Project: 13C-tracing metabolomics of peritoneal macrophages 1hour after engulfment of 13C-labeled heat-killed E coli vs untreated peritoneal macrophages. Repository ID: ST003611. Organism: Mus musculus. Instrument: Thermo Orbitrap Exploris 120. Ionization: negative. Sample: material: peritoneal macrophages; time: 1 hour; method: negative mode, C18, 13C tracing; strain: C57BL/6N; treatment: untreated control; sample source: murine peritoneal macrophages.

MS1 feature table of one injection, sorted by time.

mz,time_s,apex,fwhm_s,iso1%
612.385,187,1.0e5,2,-
306.197,187,1.0e5,2,-
450.297,187,8.2e4,8,-
321.111,187,7.8e4,3,-
146.035,187,7.5e4,4,-
474.388,187,2.5e5,24,-
365.249,187,1.4e5,4,-
295.137,187,9.9e4,5,-
698.513,187,9.6e4,2,-
595.370,187,9.1e4,2,-
269.249,187,4.1e5,3,-
353.306,187,1.3e5,1,-
337.205,187,1.2e5,20,-
445.336,187,1.1e5,6,-
381.338,187,9.1e4,2,-
379.153,187,8.4e4,3,-
129.056,188,7.4e5,8,-
351.122,188,9.7e4,1,-
119.947,188,7.0e4,2,-
79.957,188,2.3e5,4,-
390.329,188,1.1e5,6,-
579.358,188,9.2e4,6,-
189.040,188,7.6e4,2,-
134.897,188,1.6e5,5,-
417.322,188,1.1e5,2,-
240.081,188,1.0e5,3,-
145.087,188,9.7e4,6,-
367.153,188,7.6e4,2,-
538.377,188,2.3e5,7,-
117.933,188,8.6e4,3,-
389.336,189,1.4e5,18,-
111.929,189,9.0e4,4,-
325.167,189,8.4e4,4,-
299.114,189,7.7e4,2,-
752.554,189,1.3e5,12,-
768.548,189,1.2e5,11,-
299.187,189,9.4e4,6,-
199.134,189,8.6e4,4,-
278.188,189,8.5e4,5,-
790.560,189,8.3e4,8,-
315.254,189,7.7e4,2,-
275.114,189,7.0e4,5,-
612.385,189,1.1e5,3,-
239.060,189,9.1e4,2,-
213.186,189,8.8e4,7,-
459.351,189,2.6e5,14,-
645.131,189,2.4e5,2,40
389.288,189,1.7e5,1,-
199.170,189,1.4e5,7,-
501.398,189,1.4e5,13,-
279.100,189,1.2e5,5,-
140.986,189,1.1e5,4,-
345.155,189,1.1e5,5,-
411.348,189,9.0e4,17,-
777.564,189,8.4e4,2,-
134.866,189,7.5e4,4,-
313.079,190,1.9e5,1,-
487.346,190,9.4e4,4,-
95.976,190,9.4e4,1,-
343.177,190,7.5e4,4,-
135.042,190,1.2e5,8,-
301.166,190,1.1e5,6,-
365.138,190,1.1e5,4,-
239.092,190,9.6e4,9,-
83.050,190,8.4e4,7,-
611.329,190,7.7e4,6,-
159.103,190,7.6e4,1,-
303.145,190,7.1e4,1,-
847.626,190,1.0e5,10,-
351.122,190,9.8e4,1,-
539.326,190,7.3e4,1,-
168.989,191,2.3e5,32,-
203.092,191,1.0e5,5,-
489.362,191,1.0e5,6,-
344.175,191,9.7e4,4,-
363.327,191,1.6e5,2,-
307.264,191,1.3e5,5,-
473.368,191,1.3e5,6,-
467.206,191,8.2e4,2,-
369.268,191,1.7e5,5,-
579.358,191,1.1e5,4,-
127.076,191,1.0e5,12,-
289.129,191,7.3e4,3,-
738.541,191,7.1e4,2,-
762.585,191,1.5e5,19,-
536.406,191,1.4e5,13,-
407.266,191,1.0e5,9,-
309.111,191,9.4e4,7,-
213.113,191,7.9e4,2,-
539.380,191,7.4e4,3,-
599.544,192,3.8e5,3,43
433.333,192,2.5e5,3,-
160.937,192,1.4e5,5,-
505.375,192,1.1e5,8,-
561.438,192,9.2e4,2,-
327.164,192,8.8e4,3,-
453.395,192,2.0e5,4,-
365.249,192,1.5e5,4,-
761.561,192,1.1e5,3,-
342.173,192,9.6e4,2,-
820.562,192,9.5e4,3,-
423.179,192,9.1e4,5,-
355.285,192,8.0e4,2,-
315.181,192,7.6e4,3,-
79.957,192,1.8e5,2,-
844.607,192,1.6e5,32,-
381.168,192,1.2e5,14,-
369.267,192,1.1e5,4,-
603.448,192,9.1e4,6,-
159.066,192,8.4e5,4,-
297.280,192,1.9e5,6,-
633.459,192,1.4e5,18,-
365.237,192,1.2e5,3,-
673.482,192,7.7e4,6,-
129.056,193,7.3e5,4,-
706.572,193,1.2e5,9,-
682.591,193,1.2e5,13,70
215.129,193,1.1e5,16,-
558.402,193,1.0e5,19,-
287.150,193,9.4e4,4,-
509.386,193,9.3e4,16,-
535.413,193,3.1e5,27,-
173.118,193,1.2e5,18,-
295.137,193,8.9e4,3,-
299.259,193,8.2e4,2,-
688.581,193,8.2e4,2,-
200.002,193,7.1e4,2,-
289.129,193,7.1e4,2,-
213.186,193,1.1e5,4,-
235.137,193,1.1e5,22,-
294.183,193,1.0e5,19,-
793.558,193,8.4e4,7,-
249.078,194,1.3e5,12,-
245.067,194,9.4e4,5,-
171.048,194,7.4e4,7,-
157.051,194,6.1e5,31,-
222.125,194,1.3e5,9,-
217.854,194,7.9e4,2,-
92.928,194,7.5e4,2,-
135.971,194,5.3e5,68,-
389.293,194,4.1e5,9,-
597.350,194,1.6e5,7,-
365.249,194,1.4e5,2,-
698.513,194,1.1e5,3,-
335.127,194,1.0e5,2,-
283.137,194,9.9e4,11,-
913.581,194,9.5e4,5,-
842.592,194,9.1e4,4,-
145.087,194,8.7e4,6,-
804.612,194,7.9e4,5,-
369.268,194,1.4e5,6,-
451.325,194,1.0e5,5,-
285.098,194,9.6e4,2,-
100.934,194,9.0e4,6,-
393.169,194,8.4e4,1,-
271.082,194,7.8e4,2,-
487.419,195,9.1e4,22,-
241.574,195,7.7e4,2,-
601.355,195,7.7e4,2,-
539.326,195,7.1e4,7,-
83.025,195,3.6e5,1,-
178.067,195,1.3e5,34,-
240.081,195,9.6e4,14,-
331.176,195,9.0e4,5,-
487.346,195,8.4e4,8,-
790.560,195,7.9e4,2,-
311.180,195,7.7e4,4,-
351.122,195,1.2e5,6,-
337.185,195,1.1e5,24,-
134.897,195,1.0e5,2,-
611.329,195,8.3e4,4,-
468.291,195,8.1e4,2,-
328.184,195,1.1e5,7,-
192.083,195,1.1e5,3,-
96.009,195,7.0e4,2,-
343.177,196,7.5e4,4,-
417.322,196,6.0e5,2,24
393.278,196,5.6e5,2,32
79.957,196,1.8e5,3,-
174.049,196,7.9e4,5,-
289.129,196,7.3e4,5,-
180.034,196,6.0e5,2,-
116.926,196,3.5e5,5,-
455.205,196,9.8e4,3,-
343.212,196,8.0e4,2,-
680.478,196,4.0e5,22,-
365.249,196,1.3e5,2,-
835.532,196,1.1e5,8,-
445.336,196,1.1e5,11,-
779.572,196,9.7e4,2,-
112.052,196,7.5e4,3,-
403.289,197,1.6e5,13,-
603.448,197,1.1e5,4,-
612.383,197,9.9e4,2,-
295.137,197,7.9e4,3,-
341.233,197,7.0e4,3,-
365.237,197,2.2e5,2,-
140.986,197,9.3e4,20,-
119.947,197,8.4e4,7,-
599.544,197,7.0e5,2,44
